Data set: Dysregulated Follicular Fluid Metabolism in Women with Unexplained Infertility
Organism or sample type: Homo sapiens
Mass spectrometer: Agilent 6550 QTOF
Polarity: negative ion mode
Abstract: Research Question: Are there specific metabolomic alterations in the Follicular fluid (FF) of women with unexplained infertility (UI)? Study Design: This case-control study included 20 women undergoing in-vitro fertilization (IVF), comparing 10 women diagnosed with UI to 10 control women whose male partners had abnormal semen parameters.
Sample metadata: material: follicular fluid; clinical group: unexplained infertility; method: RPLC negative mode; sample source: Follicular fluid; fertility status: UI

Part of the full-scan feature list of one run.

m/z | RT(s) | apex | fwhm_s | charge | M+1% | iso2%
258.9199 | 1282 | 5.5e2 | 57 | - | - | -
216.9217 | 1282 | 4.8e2 | 11 | - | - | -
154.9465 | 1283 | 9.0e2 | 15 | - | - | -
274.9932 | 1283 | 3.2e2 | 10 | - | - | -
220.9250 | 1284 | 6.1e2 | 14 | - | - | -
140.9178 | 1284 | 5.5e2 | 11 | - | - | -
272.9044 | 1284 | 3.7e2 | 18 | - | - | -
311.8812 | 1284 | 3.5e2 | 12 | - | - | -
146.9871 | 1285 | 4.2e2 | 24 | - | - | -
214.9941 | 1285 | 3.5e2 | 8 | - | - | -
160.9147 | 1287 | 7.1e2 | 96 | - | - | -
264.9910 | 1287 | 4.4e2 | 38 | - | - | -
254.9874 | 1287 | 4.4e2 | 15 | - | - | -
217.8482 | 1289 | 6.5e2 | 89 | - | - | -
266.7980 | 1289 | 5.3e2 | 20 | - | - | -
162.9990 | 1289 | 5.1e2 | 64 | - | - | -
169.0127 | 1289 | 3.7e2 | 5 | - | - | -
268.9089 | 1290 | 4.1e2 | 34 | - | - | -
164.9228 | 1290 | 4.0e2 | 4 | - | - | -
126.9026 | 1290 | 3.8e2 | 60 | - | - | -
407.9014 | 1291 | 5.3e2 | 25 | - | - | -
179.8414 | 1291 | 3.9e2 | 17 | - | - | -
252.9408 | 1291 | 3.9e2 | 22 | - | - | -
177.8388 | 1291 | 3.8e2 | 10 | - | - | -
264.7806 | 1292 | 4.9e2 | 26 | - | - | -
158.9181 | 1293 | 7.4e2 | 56 | - | - | -
230.9861 | 1293 | 5.6e2 | 23 | - | - | -
260.7836 | 1293 | 4.1e2 | 10 | - | - | -
220.9266 | 1294 | 5.1e2 | 27 | - | - | -
133.8863 | 1294 | 4.0e2 | 40 | - | - | -
194.9261 | 1295 | 5.7e2 | 27 | - | - | -
228.8610 | 1295 | 4.9e2 | 14 | - | - | -
224.9970 | 1295 | 3.2e2 | 19 | - | - | -
223.8384 | 1296 | 1.4e3 | 290 | - | - | -
204.9895 | 1296 | 5.2e2 | 36 | - | - | -
184.9493 | 1296 | 3.8e2 | 11 | - | - | -
261.8123 | 1296 | 3.7e2 | 10 | - | - | -
202.8025 | 1296 | 3.6e2 | 12 | - | - | -
140.9182 | 1297 | 5.6e2 | 7 | - | - | -
204.8239 | 1297 | 4.0e2 | 21 | - | - | -
158.9507 | 1299 | 4.9e2 | 77 | - | - | -
214.9943 | 1299 | 3.5e2 | 10 | - | - | -
112.9049 | 1300 | 5.9e2 | 49 | - | - | -
179.8388 | 1300 | 3.5e2 | 9 | - | - | -
256.7659 | 1301 | 6.7e2 | 30 | - | - | -
252.9422 | 1301 | 6.3e2 | 52 | - | - | -
222.8425 | 1301 | 4.9e2 | 41 | - | - | -
220.8442 | 1302 | 7.5e2 | 67 | - | - | -
136.8624 | 1302 | 7.1e2 | 69 | - | - | -
258.7633 | 1302 | 5.7e2 | 46 | - | - | -
258.8194 | 1302 | 5.3e2 | 37 | - | - | -
182.9535 | 1302 | 4.6e2 | 33 | - | - | -
180.9888 | 1304 | 7.0e2 | 37 | - | - | -
125.8721 | 1304 | 4.2e2 | 15 | - | - | -
177.8421 | 1304 | 4.0e2 | 13 | - | - | -
218.9855 | 1304 | 3.6e2 | 15 | - | - | -
173.8406 | 1305 | 6.4e2 | 77 | - | - | -
234.9275 | 1306 | 9.5e2 | 7 | - | - | -
154.9498 | 1306 | 8.3e2 | 6 | - | - | -
130.9209 | 1306 | 6.3e2 | 8 | - | - | -
348.8861 | 1307 | 6.8e2 | 81 | - | - | -
214.9255 | 1307 | 4.3e2 | 16 | - | - | -
292.9854 | 1307 | 2.9e2 | 8 | - | - | -
268.9097 | 1309 | 5.7e2 | 26 | - | - | -
115.9193 | 1312 | 4.9e2 | 9 | - | - | -
236.9915 | 1312 | 2.9e2 | 9 | - | - | -
232.9199 | 1313 | 1.1e3 | 8 | - | - | -
170.9870 | 1313 | 5.3e2 | 60 | - | - | -
264.7809 | 1313 | 5.0e2 | 40 | - | - | -
310.9130 | 1314 | 4.8e2 | 61 | - | - | -
180.8577 | 1314 | 4.3e2 | 19 | - | - | -
200.9206 | 1314 | 2.6e2 | 10 | - | - | -
134.8652 | 1315 | 1.6e3 | 82 | - | - | -
242.9875 | 1315 | 6.8e2 | 12 | - | - | -
232.9835 | 1315 | 3.0e2 | 9 | - | - | -
297.8207 | 1317 | 4.3e2 | 15 | - | - | -
272.9032 | 1317 | 4.1e2 | 13 | - | - | -
262.9936 | 1317 | 3.5e2 | 8 | - | - | -
232.9242 | 1319 | 1.0e3 | 10 | - | - | -
266.9875 | 1319 | 4.7e2 | 17 | - | - | -
178.8569 | 1319 | 3.2e2 | 6 | - | - | -
115.9199 | 1320 | 3.6e2 | 18 | - | - | -
112.9054 | 1322 | 5.9e2 | 39 | - | - | -
204.9867 | 1322 | 4.7e2 | 17 | - | - | -
222.8424 | 1322 | 4.1e2 | 24 | - | - | -
302.9881 | 1322 | 3.7e2 | 9 | - | - | -
286.9912 | 1322 | 3.4e2 | 12 | - | - | -
154.9469 | 1323 | 8.1e2 | 19 | - | - | -
254.7688 | 1325 | 5.2e2 | 17 | - | - | -
128.0340 | 1325 | 3.5e2 | 6 | - | - | -
194.9279 | 1326 | 7.4e2 | 23 | - | - | -
310.8797 | 1326 | 5.6e2 | 17 | - | - | -
190.8897 | 1326 | 5.4e2 | 58 | - | - | -
164.9257 | 1326 | 4.9e2 | 37 | - | - | -
144.9453 | 1328 | 4.3e2 | 24 | - | - | -
311.8813 | 1328 | 3.7e2 | 32 | - | - | -
208.9853 | 1328 | 3.5e2 | 11 | - | - | -
312.8786 | 1329 | 9.5e2 | 7 | - | - | -
228.9898 | 1329 | 4.2e2 | 45 | - | - | -
186.9964 | 1329 | 3.9e2 | 16 | - | - | -
